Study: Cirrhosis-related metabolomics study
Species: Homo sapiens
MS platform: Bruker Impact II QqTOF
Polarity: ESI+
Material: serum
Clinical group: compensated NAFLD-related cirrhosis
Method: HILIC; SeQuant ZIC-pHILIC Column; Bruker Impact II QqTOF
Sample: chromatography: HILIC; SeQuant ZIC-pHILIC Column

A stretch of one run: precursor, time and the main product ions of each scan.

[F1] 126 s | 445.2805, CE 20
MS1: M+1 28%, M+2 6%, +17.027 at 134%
<ms2>
<p mz="69.0706" y="88"/>
<p mz="87.0438" y="76"/>
<p mz="89.0601" y="1000"/>
<p mz="90.0642" y="61"/>
<p mz="101.0600" y="77"/>
<p mz="101.0970" y="81"/>
<p mz="103.0758" y="513"/>
<p mz="117.0908" y="56"/>
<p mz="125.0955" y="99"/>
<p mz="129.0907" y="54"/>
<p mz="133.0852" y="495"/>
<p mz="147.1004" y="320"/>
<p mz="157.0849" y="74"/>
<p mz="171.1004" y="133"/>
<p mz="177.1113" y="118"/>
<p mz="189.1109" y="112"/>
<p mz="191.1266" y="155"/>
<p mz="205.1427" y="81"/>
<p mz="235.1545" y="66"/>
<p mz="243.1588" y="167"/>
<p mz="257.1745" y="460"/>
<p mz="258.1790" y="62"/>
<p mz="413.2547" y="549"/>
<p mz="414.2585" y="49"/>
<p mz="426.2875" y="46"/>
<p mz="427.2888" y="663"/>
<p mz="428.2935" y="186"/>
<p mz="431.2659" y="141"/>
</ms2>

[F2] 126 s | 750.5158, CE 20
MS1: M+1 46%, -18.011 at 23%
<ms2>
<p mz="87.0810" y="82"/>
<p mz="89.0601" y="483"/>
<p mz="101.0602" y="103"/>
<p mz="101.0966" y="138"/>
<p mz="103.0761" y="357"/>
<p mz="115.1118" y="104"/>
<p mz="117.0912" y="89"/>
<p mz="129.0900" y="69"/>
<p mz="131.1063" y="88"/>
<p mz="133.0854" y="493"/>
<p mz="143.1063" y="50"/>
<p mz="145.1216" y="162"/>
<p mz="147.1010" y="361"/>
<p mz="159.1368" y="170"/>
<p mz="161.1155" y="116"/>
<p mz="177.1119" y="180"/>
<p mz="189.1471" y="75"/>
<p mz="191.1271" y="205"/>
<p mz="203.1636" y="85"/>
<p mz="205.1432" y="88"/>
<p mz="219.1593" y="52"/>
<p mz="235.1537" y="52"/>
<p mz="249.1703" y="51"/>
<p mz="747.8617" y="49"/>
<p mz="748.0317" y="58"/>
<p mz="748.5259" y="813"/>
<p mz="748.8613" y="97"/>
<p mz="750.5219" y="1000"/>
</ms2>

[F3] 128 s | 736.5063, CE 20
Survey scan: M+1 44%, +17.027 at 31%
<ms2>
<p mz="87.0444" y="75"/>
<p mz="87.0811" y="83"/>
<p mz="89.0602" y="561"/>
<p mz="101.0605" y="129"/>
<p mz="101.0965" y="132"/>
<p mz="103.0759" y="367"/>
<p mz="115.1117" y="119"/>
<p mz="117.0911" y="98"/>
<p mz="129.0905" y="70"/>
<p mz="131.1060" y="81"/>
<p mz="133.0854" y="531"/>
<p mz="145.1221" y="148"/>
<p mz="147.1008" y="391"/>
<p mz="159.1380" y="131"/>
<p mz="161.1162" y="110"/>
<p mz="177.1113" y="217"/>
<p mz="191.1270" y="205"/>
<p mz="203.1641" y="70"/>
<p mz="205.1429" y="119"/>
<p mz="221.1370" y="63"/>
<p mz="719.4847" y="71"/>
<p mz="733.5180" y="137"/>
<p mz="733.8492" y="99"/>
<p mz="734.0215" y="172"/>
<p mz="734.1817" y="128"/>
<p mz="734.5154" y="723"/>
<p mz="734.8457" y="84"/>
<p mz="736.5078" y="1000"/>
</ms2>

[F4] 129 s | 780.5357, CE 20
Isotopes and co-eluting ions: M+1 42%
<ms2>
<p mz="87.0444" y="63"/>
<p mz="87.0809" y="62"/>
<p mz="89.0604" y="408"/>
<p mz="101.0602" y="77"/>
<p mz="101.0965" y="136"/>
<p mz="103.0759" y="322"/>
<p mz="115.1121" y="104"/>
<p mz="117.0912" y="85"/>
<p mz="129.0905" y="73"/>
<p mz="131.1066" y="77"/>
<p mz="133.0855" y="455"/>
<p mz="145.1219" y="148"/>
<p mz="147.1009" y="327"/>
<p mz="159.1373" y="119"/>
<p mz="161.1163" y="90"/>
<p mz="177.1114" y="148"/>
<p mz="189.1483" y="70"/>
<p mz="191.1273" y="174"/>
<p mz="205.1430" y="98"/>
<p mz="235.1527" y="62"/>
<p mz="445.2793" y="67"/>
<p mz="763.5062" y="58"/>
<p mz="777.5422" y="147"/>
<p mz="777.8753" y="90"/>
<p mz="778.0475" y="245"/>
<p mz="778.2108" y="113"/>
<p mz="778.5391" y="615"/>
<p mz="780.5317" y="1000"/>
</ms2>

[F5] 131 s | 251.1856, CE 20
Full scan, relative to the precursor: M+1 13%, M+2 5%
<ms2>
<p mz="67.0550" y="417"/>
<p mz="69.0706" y="398"/>
<p mz="81.0713" y="315"/>
<p mz="95.0856" y="388"/>
<p mz="98.9843" y="771"/>
<p mz="99.0816" y="326"/>
<p mz="101.0602" y="731"/>
<p mz="115.0761" y="330"/>
<p mz="117.0915" y="865"/>
<p mz="149.0592" y="422"/>
<p mz="167.0469" y="1000"/>
</ms2>

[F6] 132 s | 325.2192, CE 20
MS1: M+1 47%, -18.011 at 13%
<ms2>
<p mz="67.0547" y="190"/>
<p mz="69.0700" y="204"/>
<p mz="79.0544" y="313"/>
<p mz="81.0705" y="276"/>
<p mz="89.0598" y="303"/>
<p mz="91.0548" y="358"/>
<p mz="93.0702" y="439"/>
<p mz="95.0859" y="371"/>
<p mz="101.0604" y="349"/>
<p mz="105.0711" y="231"/>
<p mz="107.0855" y="198"/>
<p mz="115.0760" y="232"/>
<p mz="117.0688" y="388"/>
<p mz="117.0911" y="1000"/>
<p mz="119.0856" y="264"/>
<p mz="121.1011" y="344"/>
<p mz="129.0701" y="313"/>
<p mz="131.0851" y="268"/>
<p mz="133.0995" y="167"/>
<p mz="143.0842" y="234"/>
<p mz="155.0842" y="152"/>
<p mz="157.1007" y="225"/>
<p mz="169.1011" y="138"/>
<p mz="171.1158" y="181"/>
<p mz="175.1316" y="208"/>
<p mz="309.2288" y="499"/>
<p mz="310.2301" y="175"/>
<p mz="325.2169" y="702"/>
</ms2>

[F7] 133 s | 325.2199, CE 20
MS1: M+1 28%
<ms2>
<p mz="67.0544" y="438"/>
<p mz="79.0550" y="491"/>
<p mz="81.0702" y="360"/>
<p mz="89.0609" y="541"/>
<p mz="91.0548" y="469"/>
<p mz="93.0701" y="727"/>
<p mz="95.0858" y="431"/>
<p mz="101.0600" y="558"/>
<p mz="105.0712" y="432"/>
<p mz="107.0860" y="264"/>
<p mz="109.1017" y="215"/>
<p mz="117.0701" y="454"/>
<p mz="117.0910" y="1000"/>
<p mz="119.0861" y="352"/>
<p mz="121.1012" y="462"/>
<p mz="129.0696" y="392"/>
<p mz="131.0849" y="520"/>
<p mz="133.1007" y="253"/>
<p mz="143.0839" y="396"/>
<p mz="145.0999" y="261"/>
<p mz="155.0844" y="196"/>
<p mz="157.1003" y="249"/>
<p mz="169.0997" y="198"/>
<p mz="171.1152" y="208"/>
<p mz="175.1312" y="269"/>
<p mz="183.1162" y="254"/>
<p mz="309.2268" y="712"/>
<p mz="325.2171" y="888"/>
</ms2>

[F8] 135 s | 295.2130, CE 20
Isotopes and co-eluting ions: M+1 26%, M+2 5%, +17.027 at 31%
<ms2>
<p mz="67.0541" y="205"/>
<p mz="81.0698" y="242"/>
<p mz="87.0442" y="229"/>
<p mz="89.0603" y="1000"/>
<p mz="93.0701" y="208"/>
<p mz="95.0861" y="272"/>
<p mz="99.0807" y="212"/>
<p mz="101.0601" y="414"/>
<p mz="103.0766" y="786"/>
<p mz="117.0897" y="211"/>
<p mz="147.1008" y="459"/>
<p mz="157.0497" y="173"/>
<p mz="179.1421" y="250"/>
<p mz="277.2167" y="325"/>
<p mz="281.1963" y="578"/>
</ms2>

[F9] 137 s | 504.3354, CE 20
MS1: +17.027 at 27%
<ms2>
<p mz="87.0444" y="84"/>
<p mz="87.0803" y="50"/>
<p mz="89.0602" y="1000"/>
<p mz="90.0641" y="46"/>
<p mz="101.0601" y="65"/>
<p mz="101.0961" y="46"/>
<p mz="103.0396" y="95"/>
<p mz="103.0761" y="377"/>
<p mz="115.1121" y="42"/>
<p mz="117.0550" y="54"/>
<p mz="131.0699" y="46"/>
<p mz="133.0859" y="556"/>
<p mz="134.0886" y="43"/>
<p mz="147.1014" y="344"/>
<p mz="161.1158" y="66"/>
<p mz="171.1369" y="42"/>
<p mz="177.1112" y="132"/>
<p mz="191.1270" y="128"/>
<p mz="281.2500" y="63"/>
<p mz="299.2617" y="48"/>
<p mz="467.3789" y="46"/>
<p mz="485.3339" y="305"/>
<p mz="486.3355" y="88"/>
<p mz="487.3130" y="182"/>
<p mz="488.3172" y="48"/>
<p mz="498.8562" y="45"/>
<p mz="502.3606" y="503"/>
<p mz="504.3389" y="390"/>
</ms2>

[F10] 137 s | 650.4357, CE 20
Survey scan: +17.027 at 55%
<ms2>
<p mz="87.0441" y="151"/>
<p mz="87.0810" y="87"/>
<p mz="89.0601" y="1000"/>
<p mz="101.0606" y="148"/>
<p mz="101.0961" y="121"/>
<p mz="103.0398" y="105"/>
<p mz="103.0758" y="437"/>
<p mz="117.0543" y="114"/>
<p mz="117.0914" y="95"/>
<p mz="129.0907" y="80"/>
<p mz="131.0708" y="64"/>
<p mz="131.1055" y="89"/>
<p mz="133.0851" y="919"/>
<p mz="145.1211" y="105"/>
<p mz="147.1004" y="458"/>
<p mz="159.1375" y="104"/>
<p mz="161.1152" y="151"/>
<p mz="177.1110" y="350"/>
<p mz="191.1267" y="254"/>
<p mz="205.1426" y="104"/>
<p mz="235.1534" y="76"/>
<p mz="249.1695" y="69"/>
<p mz="647.4454" y="104"/>
<p mz="647.7806" y="56"/>
<p mz="647.9475" y="111"/>
<p mz="648.4004" y="68"/>
<p mz="648.4522" y="734"/>
<p mz="650.4332" y="651"/>
</ms2>

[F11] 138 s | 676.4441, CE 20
<ms2>
<p mz="87.0445" y="143"/>
<p mz="87.0808" y="67"/>
<p mz="89.0603" y="1000"/>
<p mz="101.0600" y="230"/>
<p mz="101.0964" y="199"/>
<p mz="103.0394" y="287"/>
<p mz="103.0758" y="615"/>
<p mz="115.1114" y="165"/>
<p mz="117.0548" y="337"/>
<p mz="117.0909" y="179"/>
<p mz="129.0900" y="82"/>
<p mz="131.0699" y="78"/>
<p mz="131.1055" y="107"/>
<p mz="133.0851" y="834"/>
<p mz="145.1219" y="144"/>
<p mz="147.1012" y="538"/>
<p mz="159.1372" y="170"/>
<p mz="161.1159" y="129"/>
<p mz="177.1107" y="239"/>
<p mz="189.1487" y="85"/>
<p mz="191.1276" y="262"/>
<p mz="205.1425" y="125"/>
<p mz="221.1380" y="81"/>
<p mz="235.1539" y="131"/>
<p mz="249.1711" y="99"/>
<p mz="661.4385" y="68"/>
<p mz="663.4570" y="84"/>
<p mz="674.4688" y="176"/>
</ms2>

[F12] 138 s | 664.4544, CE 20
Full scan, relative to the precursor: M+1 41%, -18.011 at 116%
<ms2>
<p mz="87.0441" y="174"/>
<p mz="87.0808" y="97"/>
<p mz="89.0603" y="1000"/>
<p mz="101.0598" y="159"/>
<p mz="101.0965" y="110"/>
<p mz="103.0395" y="208"/>
<p mz="103.0761" y="588"/>
<p mz="117.0545" y="183"/>
<p mz="117.0908" y="88"/>
<p mz="129.0906" y="82"/>
<p mz="131.0695" y="96"/>
<p mz="133.0852" y="849"/>
<p mz="145.1211" y="139"/>
<p mz="147.1010" y="523"/>
<p mz="159.1368" y="84"/>
<p mz="161.1164" y="160"/>
<p mz="177.1109" y="337"/>
<p mz="191.1271" y="282"/>
<p mz="205.1436" y="105"/>
<p mz="235.1547" y="96"/>
<p mz="647.4207" y="117"/>
<p mz="661.4548" y="150"/>
<p mz="661.7896" y="96"/>
<p mz="661.9606" y="170"/>
<p mz="662.1267" y="103"/>
<p mz="662.4534" y="574"/>
<p mz="662.9504" y="134"/>
<p mz="664.4526" y="909"/>
</ms2>

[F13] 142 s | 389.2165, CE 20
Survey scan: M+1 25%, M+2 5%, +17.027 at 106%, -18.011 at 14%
<ms2>
<p mz="69.0702" y="126"/>
<p mz="87.0442" y="96"/>
<p mz="89.0598" y="353"/>
<p mz="90.0641" y="67"/>
<p mz="101.0589" y="60"/>
<p mz="103.0756" y="107"/>
<p mz="115.0396" y="97"/>
<p mz="125.0956" y="161"/>
<p mz="133.0851" y="195"/>
<p mz="147.1001" y="93"/>
<p mz="148.1034" y="54"/>
<p mz="171.0998" y="108"/>
<p mz="187.0955" y="213"/>
<p mz="189.1110" y="80"/>
<p mz="201.1114" y="96"/>
<p mz="215.1261" y="106"/>
<p mz="229.1428" y="1000"/>
<p mz="243.1597" y="198"/>
<p mz="257.1742" y="817"/>
<p mz="258.1783" y="67"/>
<p mz="357.1928" y="175"/>
<p mz="369.2481" y="57"/>
<p mz="370.2520" y="292"/>
<p mz="371.2543" y="70"/>
<p mz="375.2044" y="108"/>
<p mz="376.2603" y="500"/>
<p mz="387.2791" y="51"/>
</ms2>

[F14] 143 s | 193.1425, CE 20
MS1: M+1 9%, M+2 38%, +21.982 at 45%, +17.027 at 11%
<ms2>
<p mz="81.0700" y="1000"/>
</ms2>

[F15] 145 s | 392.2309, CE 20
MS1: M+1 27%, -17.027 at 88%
<ms2>
<p mz="69.0703" y="122"/>
<p mz="87.0802" y="40"/>
<p mz="93.0708" y="37"/>
<p mz="95.0861" y="40"/>
<p mz="101.0592" y="41"/>
<p mz="111.0446" y="38"/>
<p mz="115.0390" y="47"/>
<p mz="125.0593" y="42"/>
<p mz="125.0963" y="110"/>
<p mz="129.0546" y="59"/>
<p mz="143.0698" y="94"/>
<p mz="157.0843" y="42"/>
<p mz="171.1006" y="83"/>
<p mz="187.0950" y="290"/>
<p mz="189.1129" y="74"/>
<p mz="201.1106" y="50"/>
<p mz="215.1262" y="90"/>
<p mz="229.1430" y="826"/>
<p mz="230.1471" y="144"/>
<p mz="243.1588" y="141"/>
<p mz="257.1741" y="580"/>
<p mz="258.1790" y="110"/>
<p mz="357.1927" y="213"/>
<p mz="358.1956" y="41"/>
<p mz="375.2021" y="92"/>
<p mz="376.2609" y="1000"/>
<p mz="377.2644" y="256"/>
<p mz="378.2652" y="40"/>
</ms2>

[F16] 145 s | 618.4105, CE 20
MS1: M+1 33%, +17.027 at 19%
<ms2>
<p mz="85.0653" y="50"/>
<p mz="87.0445" y="114"/>
<p mz="87.0801" y="69"/>
<p mz="89.0600" y="755"/>
<p mz="101.0597" y="116"/>
<p mz="101.0962" y="93"/>
<p mz="103.0399" y="425"/>
<p mz="103.0761" y="415"/>
<p mz="117.0548" y="500"/>
<p mz="117.0918" y="70"/>
<p mz="131.0702" y="55"/>
<p mz="131.1063" y="58"/>
<p mz="133.0855" y="577"/>
<p mz="134.0891" y="47"/>
<p mz="145.1215" y="67"/>
<p mz="147.0645" y="69"/>
<p mz="147.1006" y="336"/>
<p mz="161.0798" y="82"/>
<p mz="161.1170" y="69"/>
<p mz="175.0963" y="49"/>
<p mz="177.1119" y="176"/>
<p mz="191.1271" y="148"/>
<p mz="205.1067" y="74"/>
<p mz="205.1441" y="66"/>
<p mz="219.1223" y="66"/>
<p mz="601.3805" y="130"/>
<p mz="616.4319" y="103"/>
<p mz="618.4096" y="1000"/>
</ms2>

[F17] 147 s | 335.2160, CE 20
<ms2>
<p mz="67.0546" y="322"/>
<p mz="69.0706" y="541"/>
<p mz="79.0542" y="456"/>
<p mz="81.0338" y="568"/>
<p mz="81.0700" y="361"/>
<p mz="83.0493" y="257"/>
<p mz="83.0855" y="193"/>
<p mz="91.0549" y="352"/>
<p mz="93.0707" y="746"/>
<p mz="95.0494" y="380"/>
<p mz="95.0857" y="288"/>
<p mz="97.0648" y="212"/>
<p mz="105.0700" y="290"/>
<p mz="107.0498" y="402"/>
<p mz="107.0862" y="196"/>
<p mz="109.0650" y="262"/>
<p mz="117.0690" y="216"/>
<p mz="119.0853" y="257"/>
<p mz="121.0645" y="1000"/>
<p mz="123.0786" y="190"/>
<p mz="131.0856" y="199"/>
<p mz="143.0702" y="287"/>
<p mz="149.0585" y="220"/>
<p mz="151.1104" y="929"/>
<p mz="161.0802" y="233"/>
<p mz="299.2022" y="265"/>
<p mz="317.2119" y="541"/>
<p mz="319.2267" y="273"/>
</ms2>

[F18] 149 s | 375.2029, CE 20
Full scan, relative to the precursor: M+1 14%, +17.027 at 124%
<ms2>
<p mz="69.0701" y="105"/>
<p mz="81.0716" y="66"/>
<p mz="87.0440" y="69"/>
<p mz="89.0603" y="282"/>
<p mz="93.0707" y="79"/>
<p mz="95.0866" y="54"/>
<p mz="105.0705" y="72"/>
<p mz="107.0869" y="67"/>
<p mz="115.0393" y="54"/>
<p mz="117.0692" y="61"/>
<p mz="119.0848" y="54"/>
<p mz="125.0954" y="82"/>
<p mz="131.0867" y="61"/>
<p mz="133.0849" y="78"/>
<p mz="135.0799" y="57"/>
<p mz="143.0698" y="58"/>
<p mz="171.0993" y="72"/>
<p mz="173.0801" y="239"/>
<p mz="201.1113" y="91"/>
<p mz="215.1271" y="260"/>
<p mz="229.1431" y="1000"/>
<p mz="230.1487" y="56"/>
<p mz="243.1582" y="68"/>
<p mz="247.1544" y="55"/>
<p mz="325.2190" y="55"/>
<p mz="343.1776" y="85"/>
<p mz="356.2377" y="125"/>
<p mz="357.2373" y="54"/>
</ms2>

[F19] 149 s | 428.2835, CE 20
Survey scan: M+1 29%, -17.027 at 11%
<ms2>
<p mz="69.0704" y="51"/>
<p mz="87.0453" y="91"/>
<p mz="89.0600" y="845"/>
<p mz="90.0636" y="51"/>
<p mz="101.0607" y="81"/>
<p mz="101.0972" y="60"/>
<p mz="103.0396" y="487"/>
<p mz="103.0760" y="451"/>
<p mz="117.0544" y="1000"/>
<p mz="117.0906" y="83"/>
<p mz="119.0848" y="64"/>
<p mz="131.0690" y="191"/>
<p mz="133.0856" y="516"/>
<p mz="147.1008" y="186"/>
<p mz="161.0791" y="78"/>
<p mz="161.1166" y="66"/>
<p mz="165.0900" y="111"/>
<p mz="175.0960" y="87"/>
<p mz="177.1125" y="106"/>
<p mz="191.1269" y="80"/>
<p mz="219.1227" y="71"/>
<p mz="411.2580" y="502"/>
<p mz="412.2612" y="114"/>
<p mz="413.2744" y="523"/>
<p mz="414.2760" y="101"/>
<p mz="415.2533" y="107"/>
<p mz="428.2856" y="252"/>
</ms2>

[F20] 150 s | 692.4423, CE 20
<ms2>
<p mz="73.0285" y="78"/>
<p mz="87.0445" y="120"/>
<p mz="87.0810" y="81"/>
<p mz="89.0602" y="1000"/>
<p mz="101.0602" y="118"/>
<p mz="101.0967" y="108"/>
<p mz="103.0396" y="228"/>
<p mz="103.0762" y="397"/>
<p mz="115.1121" y="84"/>
<p mz="117.0547" y="238"/>
<p mz="117.0912" y="94"/>
<p mz="129.0896" y="78"/>
<p mz="131.1060" y="86"/>
<p mz="133.0852" y="699"/>
<p mz="145.1210" y="108"/>
<p mz="147.1012" y="354"/>
<p mz="159.1367" y="76"/>
<p mz="161.1162" y="135"/>
<p mz="177.1114" y="376"/>
<p mz="191.1269" y="192"/>
<p mz="205.1435" y="114"/>
<p mz="235.1541" y="92"/>
<p mz="249.1709" y="87"/>
<p mz="675.3838" y="78"/>
<p mz="679.4119" y="79"/>
<p mz="689.9785" y="76"/>
<p mz="690.4753" y="295"/>
<p mz="692.4435" y="901"/>
</ms2>

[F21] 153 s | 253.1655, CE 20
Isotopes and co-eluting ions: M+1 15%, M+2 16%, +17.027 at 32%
<ms2>
<p mz="69.0701" y="283"/>
<p mz="83.0499" y="270"/>
<p mz="86.0966" y="265"/>
<p mz="89.0599" y="1000"/>
<p mz="101.0606" y="628"/>
<p mz="102.0640" y="281"/>
<p mz="103.0754" y="278"/>
<p mz="112.0478" y="321"/>
<p mz="129.0545" y="533"/>
<p mz="130.0581" y="585"/>
<p mz="133.0856" y="299"/>
<p mz="216.1299" y="366"/>
</ms2>

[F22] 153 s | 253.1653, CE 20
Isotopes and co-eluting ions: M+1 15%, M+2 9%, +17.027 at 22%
<ms2>
<p mz="69.0699" y="161"/>
<p mz="83.0495" y="113"/>
<p mz="86.0969" y="143"/>
<p mz="87.0450" y="111"/>
<p mz="89.0601" y="1000"/>
<p mz="95.0852" y="179"/>
<p mz="101.0595" y="420"/>
<p mz="103.0757" y="255"/>
<p mz="111.0445" y="205"/>
<p mz="112.0484" y="191"/>
<p mz="117.0920" y="116"/>
<p mz="129.0546" y="352"/>
<p mz="130.0576" y="406"/>
<p mz="133.0857" y="317"/>
<p mz="216.1317" y="216"/>
<p mz="238.1795" y="140"/>
</ms2>

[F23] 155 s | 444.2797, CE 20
<ms2>
<p mz="69.0705" y="79"/>
<p mz="87.0445" y="152"/>
<p mz="89.0605" y="946"/>
<p mz="103.0396" y="1000"/>
<p mz="103.0763" y="248"/>
<p mz="117.0543" y="504"/>
<p mz="125.0965" y="82"/>
<p mz="131.0704" y="90"/>
<p mz="133.0860" y="586"/>
<p mz="147.0644" y="150"/>
<p mz="147.1011" y="203"/>
<p mz="165.0895" y="85"/>
<p mz="177.1101" y="129"/>
<p mz="191.1271" y="121"/>
<p mz="243.1576" y="90"/>
<p mz="257.1744" y="319"/>
<p mz="411.2413" y="102"/>
<p mz="413.2567" y="163"/>
<p mz="424.1563" y="82"/>
<p mz="425.2547" y="73"/>
<p mz="427.2557" y="669"/>
<p mz="427.2921" y="102"/>
<p mz="427.3596" y="96"/>
<p mz="428.2581" y="141"/>
<p mz="429.2710" y="258"/>
<p mz="436.7823" y="73"/>
<p mz="444.2826" y="475"/>
</ms2>

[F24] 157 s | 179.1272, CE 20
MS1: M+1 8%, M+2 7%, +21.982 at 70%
<ms2>
<p mz="177.0901" y="1000"/>
</ms2>

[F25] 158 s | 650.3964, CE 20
<ms2>
<p mz="87.0441" y="170"/>
<p mz="89.0602" y="1000"/>
<p mz="101.0599" y="60"/>
<p mz="103.0399" y="131"/>
<p mz="103.0757" y="227"/>
<p mz="117.0905" y="62"/>
<p mz="133.0856" y="884"/>
<p mz="147.1013" y="160"/>
<p mz="165.0897" y="407"/>
<p mz="177.1106" y="359"/>
<p mz="191.1278" y="158"/>
<p mz="205.1449" y="83"/>
<p mz="221.1383" y="72"/>
<p mz="235.1544" y="56"/>
<p mz="443.3545" y="167"/>
<p mz="461.3645" y="306"/>
<p mz="633.3693" y="84"/>
<p mz="635.3895" y="160"/>
<p mz="641.8873" y="196"/>
<p mz="642.3831" y="139"/>
<p mz="642.8832" y="66"/>
<p mz="647.9404" y="59"/>
<p mz="648.4214" y="282"/>
<p mz="650.3988" y="485"/>
</ms2>

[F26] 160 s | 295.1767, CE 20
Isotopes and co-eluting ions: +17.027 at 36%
<ms2>
<p mz="89.0598" y="1000"/>
<p mz="103.0391" y="898"/>
<p mz="117.0547" y="619"/>
<p mz="231.1360" y="770"/>
<p mz="259.1338" y="561"/>
</ms2>

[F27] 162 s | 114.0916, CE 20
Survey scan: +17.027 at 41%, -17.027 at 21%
<ms2>
<p mz="70.0656" y="373"/>
<p mz="114.0915" y="1000"/>
</ms2>

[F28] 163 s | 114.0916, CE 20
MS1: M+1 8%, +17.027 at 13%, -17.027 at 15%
<ms2>
<p mz="70.0654" y="270"/>
<p mz="114.0916" y="1000"/>
</ms2>

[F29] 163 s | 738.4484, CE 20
<ms2>
<p mz="73.0654" y="109"/>
<p mz="87.0444" y="178"/>
<p mz="87.0811" y="120"/>
<p mz="89.0603" y="1000"/>
<p mz="101.0598" y="110"/>
<p mz="101.0966" y="154"/>
<p mz="103.0756" y="458"/>
<p mz="115.1121" y="88"/>
<p mz="117.0907" y="122"/>
<p mz="129.0905" y="91"/>
<p mz="133.0852" y="714"/>
<p mz="147.1006" y="306"/>
<p mz="159.1363" y="116"/>
<p mz="161.1168" y="107"/>
<p mz="177.1109" y="338"/>
<p mz="191.1281" y="285"/>
<p mz="205.1425" y="109"/>
<p mz="221.1390" y="93"/>
<p mz="293.1982" y="74"/>
<p mz="736.4759" y="158"/>
<p mz="736.5105" y="147"/>
<p mz="738.4517" y="538"/>
</ms2>

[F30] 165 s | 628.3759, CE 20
<ms2>
<p mz="87.0446" y="217"/>
<p mz="89.0605" y="1000"/>
<p mz="101.0601" y="132"/>
<p mz="101.0954" y="123"/>
<p mz="103.0755" y="239"/>
<p mz="133.0852" y="763"/>
<p mz="147.1008" y="173"/>
<p mz="177.1113" y="206"/>
<p mz="619.8738" y="443"/>
<p mz="620.3708" y="336"/>
<p mz="626.4149" y="121"/>
</ms2>
